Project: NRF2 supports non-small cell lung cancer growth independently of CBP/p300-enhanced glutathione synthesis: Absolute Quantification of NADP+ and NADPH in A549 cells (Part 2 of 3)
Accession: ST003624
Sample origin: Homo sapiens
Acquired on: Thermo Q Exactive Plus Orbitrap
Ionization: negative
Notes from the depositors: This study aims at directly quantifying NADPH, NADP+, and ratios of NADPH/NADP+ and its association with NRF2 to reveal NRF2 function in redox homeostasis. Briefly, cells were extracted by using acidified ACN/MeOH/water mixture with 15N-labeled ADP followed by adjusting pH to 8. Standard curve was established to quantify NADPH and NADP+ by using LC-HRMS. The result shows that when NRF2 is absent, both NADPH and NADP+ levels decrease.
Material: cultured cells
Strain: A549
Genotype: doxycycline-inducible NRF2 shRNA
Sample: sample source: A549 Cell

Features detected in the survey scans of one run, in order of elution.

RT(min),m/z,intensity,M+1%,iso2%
0.23,141.013,4.6e5,-,-
0.23,76.970,3.2e5,-,-
0.26,155.947,7.0e5,-,-
0.28,94.981,9.4e5,-,-
0.29,248.978,8.2e4,-,-
0.30,155.002,2.2e5,-,-
0.32,135.971,1.3e6,-,-
0.32,73.030,6.2e5,-,-
0.33,94.981,1.0e6,-,-
0.33,76.970,3.5e5,-,-
0.34,172.082,4.5e5,-,-
0.34,172.081,4.6e5,-,-
0.35,695.313,2.8e5,-,-
0.35,790.560,6.8e4,-,-
0.36,247.041,7.4e4,-,-
0.37,76.970,3.4e5,-,-
0.37,216.978,6.8e4,-,-
0.38,61.021,1.0e5,-,-
0.38,263.097,6.8e4,-,-
0.38,332.982,1.6e5,-,-
0.39,311.099,5.7e5,18,-
0.39,359.015,2.0e5,-,-
0.39,414.984,1.7e5,-,-
0.39,216.986,1.4e5,-,-
0.39,696.316,1.2e5,-,-
0.39,158.989,7.6e4,-,-
0.39,458.207,7.6e4,-,-
0.39,281.108,6.4e4,-,-
0.39,554.347,5.5e5,-,-
0.39,375.996,3.6e5,25,-
0.40,206.980,1.2e5,-,-
0.40,492.181,8.7e4,-,-
0.40,274.130,8.2e4,-,-
0.40,220.011,8.2e4,-,-
0.40,540.331,7.4e4,-,-
0.40,485.312,7.0e4,-,-
0.40,456.996,1.0e6,15,-
0.40,371.120,6.4e5,26,15
0.40,580.362,3.2e5,32,-
0.40,214.145,2.4e5,-,-
0.40,582.379,2.0e5,45,-
0.40,442.979,1.8e5,-,-
0.40,313.096,1.2e5,-,-
0.40,788.546,1.0e5,-,-
0.40,461.116,1.0e5,-,-
0.41,436.246,1.8e6,-,-
0.41,284.991,1.3e6,11,-
0.41,99.007,9.0e5,-,-
0.41,125.097,7.3e5,9,-
0.41,168.103,1.5e5,-,-
0.41,555.352,1.5e5,-,-
0.41,61.986,8.4e4,-,-
0.41,315.076,8.3e4,-,-
0.41,69.940,7.3e4,-,-
0.41,313.079,6.0e5,-,-
0.41,538.999,4.7e5,-,-
0.41,320.161,2.9e5,-,-
0.41,96.977,2.8e5,-,-
0.41,205.160,1.5e5,-,-
0.41,142.124,1.3e5,-,-
0.41,552.332,1.1e5,-,-
0.41,78.966,7.5e4,-,-
0.42,285.065,3.5e5,-,-
0.42,375.268,2.5e5,-,-
0.42,338.999,2.1e5,-,-
0.42,235.084,1.7e5,-,-
0.42,373.046,1.5e5,-,-
0.42,301.078,1.4e5,-,-
0.42,298.047,1.1e5,-,-
0.42,414.224,1.1e5,-,-
0.42,299.081,1.7e6,-,-
0.42,809.519,1.4e6,45,15
0.42,83.025,8.8e5,-,-
0.42,488.238,7.3e5,-,-
0.42,421.002,4.7e5,-,-
0.42,165.041,4.5e5,-,-
0.42,283.029,4.2e5,-,-
0.42,621.002,3.3e5,-,-
0.42,247.170,3.3e5,-,-
0.42,795.504,2.6e5,-,-
0.42,314.078,1.7e5,-,-
0.42,343.170,1.5e5,-,-
0.43,99.007,1.7e6,-,-
0.43,486.974,4.5e5,-,-
0.43,149.010,4.3e5,-,-
0.43,289.178,2.9e5,-,-
0.43,376.225,1.6e5,-,-
0.43,284.030,1.4e5,-,-
0.43,286.081,1.0e5,-,-
0.43,243.053,9.4e4,-,-
0.43,417.251,1.4e6,25,-
0.43,366.994,7.4e5,-,-
0.43,93.563,6.6e5,-,-
0.43,297.047,5.7e5,-,-
0.43,243.135,4.1e5,-,-
0.43,358.212,3.7e5,29,-
0.43,108.569,1.7e5,-,-
0.43,93.814,1.5e5,-,-
0.43,232.966,1.1e5,-,-
0.44,512.227,1.4e6,28,-
0.44,246.981,1.3e6,-,-
0.44,241.039,8.7e5,-,-
0.44,569.232,6.0e5,-,-
0.44,225.008,5.0e5,-,-
0.44,388.156,4.9e5,-,-
0.44,372.229,4.3e5,-,-
0.44,503.005,3.0e5,-,-
0.44,302.999,2.8e5,-,-
0.44,572.248,2.6e5,-,-
0.44,225.062,2.1e5,-,-
0.44,332.199,1.8e5,-,-
0.44,388.259,1.6e5,-,-
0.44,726.966,1.6e5,-,-
0.44,554.962,1.5e5,-,-
0.44,666.943,1.4e5,-,-
0.44,448.997,9.2e5,15,-
0.44,650.981,6.0e5,-,-
0.44,568.977,5.9e5,-,-
0.44,531.000,5.0e5,-,-
0.44,559.397,4.7e5,-,-
0.44,546.020,4.3e5,-,-
0.44,709.023,3.3e5,-,-
0.44,628.023,2.9e5,-,-
0.44,428.277,2.6e5,-,-
0.44,485.396,2.4e5,-,-
0.44,320.997,2.3e5,-,-
0.44,383.015,2.2e5,-,-
0.44,369.240,2.1e5,-,-
0.44,465.018,2.1e5,-,-
0.44,475.307,1.7e5,-,-
0.44,415.246,1.6e5,-,-
0.44,336.964,1.3e5,-,-
0.44,718.967,1.3e5,-,-
0.44,472.957,1.1e5,-,-
0.45,511.329,1.8e6,33,-
0.45,497.313,9.6e5,23,-
0.45,170.119,7.2e5,-,-
0.45,523.328,6.9e5,26,-
0.45,401.266,6.7e5,-,-
0.45,383.256,5.5e5,-,-
0.45,527.324,5.2e5,27,-
0.45,467.302,5.2e5,-,-
0.45,485.312,5.1e5,-,-
0.45,732.984,5.0e5,-,-
0.45,539.323,4.9e5,-,-
0.45,407.281,4.9e5,-,-
0.45,323.234,4.8e5,-,-
0.45,537.344,4.0e5,-,-
0.45,525.309,3.8e5,-,-
0.45,416.277,3.7e5,-,-
0.45,388.271,3.4e5,-,-
0.45,814.987,2.8e5,-,-
0.45,513.308,2.7e5,-,-
0.45,560.392,2.5e5,-,-
0.45,387.251,2.3e5,-,-
0.45,453.287,2.2e5,-,-
0.45,385.002,2.1e5,-,-
0.45,126.996,2.0e5,-,-
0.45,406.249,1.9e5,-,-
0.45,372.276,1.8e5,-,-
0.45,427.293,1.8e5,-,-
0.45,493.318,1.7e5,-,-
0.45,585.008,1.6e5,-,-
0.45,390.035,1.4e5,-,-
0.45,298.138,1.1e5,-,-
0.45,238.994,1.1e5,-,-
0.45,230.140,7.7e5,-,-
0.45,433.296,6.9e5,-,-
0.45,389.266,6.8e5,31,-
0.45,419.281,4.6e5,-,-
0.45,468.287,4.2e5,-,-
0.45,509.313,4.0e5,-,-
0.45,463.308,2.9e5,-,-
0.45,494.302,2.9e5,-,-
0.45,387.000,2.4e5,-,-
0.45,495.298,2.3e5,-,-
0.45,541.338,2.2e5,-,-
0.45,483.298,2.0e5,-,-
0.45,480.286,2.0e5,-,-
0.45,431.277,1.7e5,-,-
0.45,216.124,1.6e5,-,-
0.45,224.130,1.6e5,-,-
0.45,390.254,1.6e5,-,-
0.45,200.129,1.6e5,-,-
0.45,242.151,1.5e5,-,-
0.46,449.291,7.6e5,26,-
0.46,277.123,2.7e5,-,-
0.46,365.223,1.7e5,-,-
0.46,213.124,1.7e5,-,-
0.46,454.271,1.5e5,-,-
0.46,243.036,1.4e5,-,-
0.46,554.382,1.4e5,-,-
0.46,463.272,1.4e5,-,-
0.46,257.151,1.3e6,18,-
0.46,256.167,2.1e5,-,-
0.47,245.151,1.4e6,13,-
0.47,215.138,6.5e5,-,-
0.47,430.293,4.3e5,-,-
0.47,239.033,3.7e5,-,-
0.47,227.042,2.6e5,-,-
